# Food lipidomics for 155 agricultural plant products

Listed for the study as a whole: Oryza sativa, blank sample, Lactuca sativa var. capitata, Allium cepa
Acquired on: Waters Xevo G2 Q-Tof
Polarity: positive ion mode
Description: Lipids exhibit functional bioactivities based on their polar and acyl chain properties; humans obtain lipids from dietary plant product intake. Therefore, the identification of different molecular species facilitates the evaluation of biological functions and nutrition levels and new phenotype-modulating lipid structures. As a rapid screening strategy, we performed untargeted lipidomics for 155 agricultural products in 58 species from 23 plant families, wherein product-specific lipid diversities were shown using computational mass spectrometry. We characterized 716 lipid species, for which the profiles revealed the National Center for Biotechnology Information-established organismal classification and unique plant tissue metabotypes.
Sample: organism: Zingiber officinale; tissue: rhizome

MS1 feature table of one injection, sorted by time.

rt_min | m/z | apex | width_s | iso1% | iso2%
7.14 | 912.739 | 1.6e3 | 5 | - | -
7.14 | 197.082 | 1.0e3 | 6 | - | -
7.14 | 1154.830 | 8.8e2 | 6 | - | -
7.14 | 826.674 | 7.5e2 | 4 | - | -
7.14 | 806.548 | 6.6e2 | 4 | - | -
7.14 | 840.690 | 6.4e2 | 2 | - | -
7.14 | 1095.873 | 6.2e2 | 5 | - | -
7.14 | 1169.914 | 5.5e2 | 5 | - | -
7.14 | 808.541 | 4.2e2 | 4 | - | -
7.14 | 1337.977 | 3.7e2 | 1 | - | -
7.14 | 808.665 | 3.6e2 | 5 | - | -
7.14 | 714.508 | 1.6e3 | 20 | - | -
7.14 | 807.548 | 1.1e3 | 2 | - | -
7.14 | 413.379 | 9.8e2 | 3 | - | -
7.14 | 1172.888 | 9.0e2 | 7 | - | -
7.14 | 795.645 | 8.1e2 | 3 | - | -
7.14 | 1178.873 | 7.9e2 | 6 | - | -
7.14 | 1141.908 | 6.6e2 | 4 | - | -
7.14 | 1078.843 | 5.7e2 | 4 | - | -
7.14 | 983.737 | 5.0e2 | 3 | - | -
7.14 | 1231.900 | 4.9e2 | 3 | - | -
7.14 | 1108.826 | 4.7e2 | 4 | - | -
7.14 | 901.752 | 3.2e2 | 2 | - | -
7.15 | 870.685 | 9.5e2 | 4 | - | -
7.15 | 751.639 | 8.6e2 | 4 | - | -
7.15 | 1130.863 | 8.5e2 | 5 | 53 | -
7.15 | 1201.909 | 7.9e2 | 2 | 66 | -
7.15 | 1125.875 | 7.5e2 | 3 | - | -
7.15 | 1445.022 | 7.5e2 | 4 | - | -
7.15 | 1126.851 | 6.7e2 | 3 | - | -
7.15 | 860.534 | 6.5e2 | 3 | - | -
7.15 | 1131.881 | 5.7e2 | 5 | - | -
7.15 | 981.702 | 4.8e2 | 7 | - | -
7.15 | 856.707 | 4.3e2 | 2 | - | -
7.15 | 940.767 | 4.0e2 | 4 | - | -
7.15 | 699.676 | 3.6e2 | 3 | - | -
7.16 | 1153.879 | 7.4e2 | 5 | - | -
7.16 | 750.635 | 7.1e2 | 5 | - | -
7.16 | 188.955 | 5.4e2 | 6 | - | -
7.16 | 1176.891 | 4.9e2 | 4 | - | -
7.17 | 1443.009 | 1.6e3 | 8 | - | -
7.17 | 1041.795 | 1.2e3 | 3 | - | -
7.17 | 690.487 | 1.1e3 | 3 | - | -
7.17 | 1106.837 | 8.6e2 | 5 | - | -
7.17 | 1443.966 | 6.2e2 | 5 | - | -
7.17 | 183.150 | 5.8e2 | 4 | - | -
7.17 | 1042.777 | 5.1e2 | 5 | - | -
7.17 | 901.766 | 4.4e2 | 6 | - | -
7.17 | 397.386 | 3.9e2 | 5 | - | -
7.17 | 1108.880 | 3.2e2 | 3 | - | -
7.17 | 1114.858 | 3.2e2 | 4 | 90 | -
7.18 | 769.660 | 1.6e3 | 3 | - | -
7.18 | 1132.839 | 9.7e2 | 4 | - | -
7.18 | 715.493 | 5.1e2 | 3 | - | -
7.18 | 1077.857 | 6.0e2 | 4 | - | -
7.18 | 1042.824 | 6.0e2 | 4 | - | -
7.18 | 1381.999 | 5.0e2 | 5 | - | -
7.18 | 1426.976 | 3.6e2 | 5 | - | -
7.20 | 1080.866 | 1.7e3 | 5 | - | -
7.20 | 890.729 | 1.6e3 | 5 | 75 | -
7.20 | 691.504 | 1.1e3 | 10 | - | -
7.20 | 1451.989 | 1.1e3 | 3 | 54 | -
7.20 | 1140.848 | 9.9e2 | 3 | - | -
7.20 | 149.024 | 8.0e2 | 19 | - | -
7.20 | 1106.889 | 6.0e2 | 5 | - | -
7.20 | 1107.871 | 5.8e2 | 2 | - | -
7.20 | 1449.960 | 5.7e2 | 3 | - | -
7.20 | 1278.979 | 5.5e2 | 5 | 89 | -
7.20 | 1113.848 | 4.8e2 | 3 | - | -
7.20 | 1064.878 | 4.4e2 | 5 | 98 | -
7.20 | 1189.899 | 4.2e2 | 2 | - | -
7.20 | 911.700 | 3.4e2 | 3 | - | -
7.20 | 1183.898 | 8.7e2 | 4 | - | -
7.20 | 673.473 | 7.5e2 | 5 | - | -
7.20 | 750.619 | 6.1e2 | 6 | - | -
7.20 | 1082.867 | 5.3e2 | 5 | - | -
7.20 | 576.513 | 4.2e2 | 5 | - | -
7.21 | 1444.033 | 1.1e3 | 5 | - | -
7.21 | 913.738 | 1.1e3 | 5 | - | -
7.21 | 1175.913 | 1.0e3 | 3 | - | -
7.21 | 1169.897 | 9.0e2 | 2 | 49 | -
7.21 | 1133.844 | 8.8e2 | 5 | - | -
7.21 | 782.563 | 8.2e2 | 6 | 63 | -
7.21 | 1140.873 | 7.6e2 | 4 | - | -
7.21 | 1094.810 | 6.3e2 | 2 | - | -
7.21 | 1214.948 | 6.2e2 | 4 | - | -
7.21 | 301.215 | 4.5e2 | 7 | - | -
7.21 | 884.727 | 4.1e2 | 3 | - | -
7.21 | 1246.946 | 4.0e2 | 4 | 60 | -
7.21 | 871.689 | 3.5e2 | 7 | 89 | -
7.21 | 1110.851 | 1.4e3 | 8 | - | -
7.21 | 1199.893 | 1.2e3 | 6 | 88 | -
7.21 | 1171.877 | 7.9e2 | 4 | - | -
7.21 | 1179.898 | 4.5e2 | 4 | - | -
7.21 | 114.091 | 4.4e2 | 3 | - | -
7.21 | 563.539 | 5.8e2 | 5 | - | -
7.21 | 1142.880 | 5.1e2 | 3 | - | -
7.21 | 1197.928 | 4.9e2 | 3 | - | -
7.21 | 910.704 | 3.9e2 | 3 | - | -
7.21 | 1359.967 | 3.7e2 | 4 | - | -
7.22 | 1175.943 | 8.0e2 | 3 | - | -
7.22 | 1081.869 | 7.8e2 | 2 | - | -
7.22 | 1452.015 | 6.9e2 | 2 | - | -
7.22 | 982.732 | 6.4e2 | 1 | 87 | -
7.22 | 697.475 | 4.4e2 | 6 | - | -
7.22 | 1141.917 | 4.1e2 | 2 | - | -
7.22 | 1360.000 | 3.7e2 | 4 | - | -
7.22 | 1185.934 | 3.3e2 | 2 | - | -
7.22 | 1130.887 | 1.3e3 | 14 | - | -
7.22 | 1111.851 | 1.1e3 | 4 | - | -
7.22 | 1154.841 | 5.4e2 | 2 | - | -
7.22 | 673.485 | 4.9e2 | 9 | - | -
7.22 | 1474.995 | 4.6e2 | 3 | - | -
7.22 | 1186.916 | 4.2e2 | 2 | - | -
7.22 | 1120.883 | 3.5e2 | 1 | - | -
7.23 | 900.752 | 8.3e2 | 5 | - | -
7.23 | 980.711 | 7.2e2 | 1 | - | -
7.23 | 1124.858 | 6.5e2 | 1 | - | -
7.23 | 909.666 | 6.4e2 | 2 | - | -
7.23 | 190.958 | 6.1e2 | 6 | - | -
7.23 | 852.691 | 5.2e2 | 2 | - | -
7.23 | 599.491 | 5.0e2 | 3 | - | -
7.23 | 1204.882 | 4.6e2 | 2 | - | -
7.23 | 1109.886 | 3.7e2 | 2 | - | -
7.23 | 1151.852 | 3.4e2 | 2 | - | -
7.23 | 782.576 | 1.3e3 | 1 | - | -
7.23 | 1444.014 | 1.2e3 | 2 | - | -
7.23 | 575.501 | 8.5e2 | 5 | - | -
7.23 | 1168.907 | 8.0e2 | 8 | - | -
7.23 | 715.505 | 7.8e2 | 4 | - | -
7.23 | 427.378 | 5.5e2 | 4 | - | -
7.23 | 1113.825 | 5.3e2 | 2 | 43 | -
7.23 | 767.689 | 4.1e2 | 2 | - | -
7.23 | 699.632 | 4.1e2 | 2 | - | -
7.23 | 668.640 | 3.5e2 | 3 | - | -
7.24 | 1141.864 | 8.3e2 | 3 | - | -
7.24 | 1175.895 | 8.0e2 | 2 | - | -
7.24 | 1112.862 | 7.2e2 | 5 | - | -
7.24 | 602.554 | 6.6e2 | 4 | - | -
7.24 | 1188.877 | 4.8e2 | 2 | - | -
7.24 | 1202.922 | 4.6e2 | 4 | - | -
7.24 | 279.163 | 4.0e2 | 1 | - | -
7.24 | 738.672 | 3.9e2 | 2 | - | -
7.24 | 736.679 | 1.9e3 | 5 | - | -
7.24 | 692.524 | 7.8e2 | 1 | - | -
7.24 | 765.678 | 6.2e2 | 5 | - | -
7.24 | 1182.874 | 5.8e2 | 1 | - | -
7.24 | 1155.929 | 5.1e2 | 2 | - | -
7.24 | 1184.886 | 4.3e2 | 2 | - | -
7.24 | 1172.852 | 4.2e2 | 4 | - | -
7.24 | 1081.826 | 3.5e2 | 2 | - | -
7.25 | 1170.921 | 9.7e2 | 5 | - | -
7.25 | 147.931 | 8.2e2 | 5 | - | -
7.25 | 1164.846 | 6.5e2 | 2 | - | -
7.25 | 852.725 | 5.3e2 | 3 | - | -
7.25 | 1243.981 | 4.3e2 | 2 | - | -
7.25 | 1449.995 | 3.7e2 | 3 | - | -
7.25 | 1137.851 | 3.6e2 | 2 | - | -
7.25 | 899.722 | 1.1e3 | 6 | - | -
7.25 | 1451.993 | 9.0e2 | 2 | - | -
7.25 | 1064.863 | 8.0e2 | 4 | - | -
7.25 | 909.693 | 7.4e2 | 7 | - | -
7.25 | 1453.015 | 6.7e2 | 4 | - | -
7.25 | 1215.941 | 5.0e2 | 8 | - | -
7.25 | 1382.025 | 4.4e2 | 3 | - | -
7.25 | 151.123 | 4.2e2 | 2 | - | -
7.25 | 999.716 | 4.2e2 | 3 | - | -
7.25 | 599.505 | 3.5e2 | 4 | - | -
7.25 | 139.123 | 3.4e2 | 7 | - | -
7.25 | 698.661 | 1.0e3 | 3 | - | -
7.25 | 1095.860 | 9.3e2 | 3 | - | -
7.25 | 1132.816 | 8.7e2 | 3 | - | -
7.25 | 699.679 | 6.0e2 | 2 | - | -
7.25 | 1067.805 | 4.9e2 | 3 | - | -
7.25 | 1183.940 | 4.4e2 | 2 | - | -
7.25 | 765.690 | 3.8e2 | 3 | - | -
7.25 | 1226.932 | 3.8e2 | 2 | - | -
7.25 | 199.172 | 3.7e2 | 4 | - | -
7.25 | 576.497 | 3.3e2 | 2 | - | -
7.26 | 982.714 | 7.2e2 | 2 | - | -
7.26 | 1245.934 | 5.1e2 | 3 | - | -
7.26 | 786.602 | 5.0e2 | 5 | - | -
7.26 | 155.118 | 4.3e2 | 5 | - | -
7.26 | 1281.960 | 3.7e2 | 2 | - | -
7.26 | 1063.863 | 1.4e3 | 6 | - | -
7.26 | 764.676 | 8.8e2 | 4 | - | -
7.26 | 900.734 | 8.2e2 | 4 | 46 | -
7.26 | 1111.850 | 7.3e2 | 2 | - | -
7.26 | 1244.961 | 6.7e2 | 3 | - | -
7.26 | 1171.849 | 6.4e2 | 3 | - | -
7.26 | 301.219 | 5.2e2 | 2 | - | -
7.26 | 870.704 | 4.8e2 | 3 | - | -
7.26 | 998.728 | 4.8e2 | 3 | - | -
7.26 | 1120.861 | 3.2e2 | 2 | - | -
7.27 | 698.670 | 1.1e3 | 4 | - | -
7.27 | 1186.853 | 6.8e2 | 5 | - | -
7.27 | 1136.807 | 5.7e2 | 2 | - | -
7.27 | 1114.869 | 5.7e2 | 2 | - | -
7.27 | 1066.832 | 4.1e2 | 4 | - | -
7.27 | 1081.855 | 4.0e2 | 3 | - | -
